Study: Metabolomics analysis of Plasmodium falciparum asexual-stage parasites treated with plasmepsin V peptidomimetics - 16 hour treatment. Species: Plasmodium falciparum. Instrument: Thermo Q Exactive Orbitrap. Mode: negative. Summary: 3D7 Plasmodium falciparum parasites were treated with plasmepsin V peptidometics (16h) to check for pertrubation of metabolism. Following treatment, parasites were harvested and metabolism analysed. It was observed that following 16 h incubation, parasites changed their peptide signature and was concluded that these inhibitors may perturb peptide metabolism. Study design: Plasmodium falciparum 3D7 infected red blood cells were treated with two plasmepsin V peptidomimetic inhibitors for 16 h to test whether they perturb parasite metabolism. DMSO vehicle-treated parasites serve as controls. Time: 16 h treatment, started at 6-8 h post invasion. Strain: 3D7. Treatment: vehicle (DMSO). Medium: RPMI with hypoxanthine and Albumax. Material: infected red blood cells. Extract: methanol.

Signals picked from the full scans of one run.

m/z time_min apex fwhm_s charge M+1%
506.832 7.81 2.0e6 119 - -
272.922 7.81 1.9e6 120 - -
356.904 7.81 7.7e5 113 - -
133.992 7.82 7.6e5 12 - -
168.067 7.84 1.9e6 10 1 10
96.988 7.87 4.3e5 135 - -
194.049 7.87 3.8e5 14 - -
100.986 7.89 9.8e6 13 1 2
188.939 7.94 2.4e7 128 1 3
294.904 7.94 1.1e7 117 - -
206.950 7.94 9.6e6 129 - -
484.850 7.94 1.0e6 117 - -
440.887 7.94 5.4e5 102 - -
312.914 7.97 4.2e6 117 - -
930.691 8.00 8.2e5 122 1 18
559.814 8.03 5.0e5 119 - -
228.956 8.03 4.4e5 123 - -
367.882 8.08 2.2e6 119 - -
228.932 8.09 2.0e7 124 - -
824.727 8.09 1.5e6 125 1 13
122.968 8.12 1.4e7 135 - -
140.978 8.12 5.2e6 136 1 2
184.968 8.22 7.2e6 135 - -
142.066 8.23 4.5e5 14 1 15
100.986 8.25 1.0e7 33 - -
166.957 8.25 5.5e6 136 - -
378.886 8.25 1.1e6 108 - -
186.056 8.27 1.2e6 13 1 15
229.935 8.27 5.6e5 119 - -
295.907 8.27 5.2e5 105 - -
335.900 8.28 4.1e5 85 - -
178.051 8.39 5.8e5 14 1 14
771.745 8.41 4.2e5 104 1 15
162.960 8.47 5.1e6 118 - -
268.924 8.47 1.6e6 115 - -
218.103 8.55 7.8e5 16 1 8
579.811 8.61 5.3e5 119 - -
230.936 8.61 3.7e5 118 - -
665.779 8.66 5.3e5 117 - -
738.759 8.76 4.5e5 118 - -
100.986 8.96 9.4e6 13 - -
359.125 8.96 5.9e5 15 1 22
179.059 8.98 3.8e5 13 - -
685.778 9.06 5.4e5 118 1 12
89.024 9.45 7.3e5 13 - -
89.024 9.53 1.1e6 4 - -
89.024 9.69 2.4e6 9 1 4
164.072 9.72 4.9e6 17 1 10
89.024 9.75 2.4e6 10 - -
331.923 9.82 5.9e5 18 - -
278.941 9.82 3.8e5 17 - -
351.919 9.83 4.8e5 18 - -
384.905 9.83 4.3e5 20 - -
298.937 9.86 5.7e5 17 - -
474.906 9.86 5.7e5 15 1 12
135.031 9.88 2.2e7 14 1 5
157.013 9.88 9.0e6 14 1 5
197.006 9.88 4.7e6 14 1 6
262.977 9.88 1.8e6 14 1 6
302.970 9.88 1.8e6 14 1 8
236.998 9.88 1.3e6 14 1 6
368.942 9.88 1.3e6 14 1 8
219.014 9.88 1.2e6 13 1 7
293.052 9.88 7.7e5 10 1 11
315.034 9.88 6.9e5 9 1 12
408.934 9.88 6.3e5 15 1 12
337.015 9.88 5.7e5 9 1 16
439.076 9.91 4.0e5 13 - -
395.112 9.92 6.8e5 14 1 20
417.094 9.94 5.6e5 14 1 17
554.985 10.13 5.2e5 25 - -
576.966 10.14 5.8e5 22 1 24
150.017 10.20 4.8e5 15 - -
128.035 10.22 9.9e6 16 1 6
471.002 10.22 9.2e5 29 1 15
533.002 10.26 4.1e5 31 - -
130.087 10.31 1.1e7 16 1 8
405.030 10.31 1.5e6 30 1 15
237.045 10.31 6.7e5 7 - -
449.020 10.33 5.5e5 30 - -
427.038 10.34 4.7e5 31 - -
365.038 10.36 4.3e6 43 1 12
690.432 10.40 3.3e6 30 1 32
915.598 10.40 2.2e6 28 1 62
237.052 10.40 1.7e6 8 - -
625.119 10.40 6.9e5 16 1 32
604.140 10.40 4.0e5 21 - -
299.066 10.43 7.5e6 29 1 11
257.058 10.43 7.1e5 30 - -
689.429 10.45 8.3e6 33 - -
343.056 10.45 3.7e6 29 1 13
581.155 10.45 6.9e5 18 - -
521.152 10.45 6.2e5 17 - -
463.260 10.45 5.8e5 20 - -
1017.335 10.46 5.0e5 15 1 33
863.220 10.46 4.3e5 10 - -
237.188 10.46 4.1e5 10 - -
93.973 10.48 5.2e5 8 - -
184.098 10.48 5.1e5 7 - -
259.073 10.49 4.0e7 22 1 9
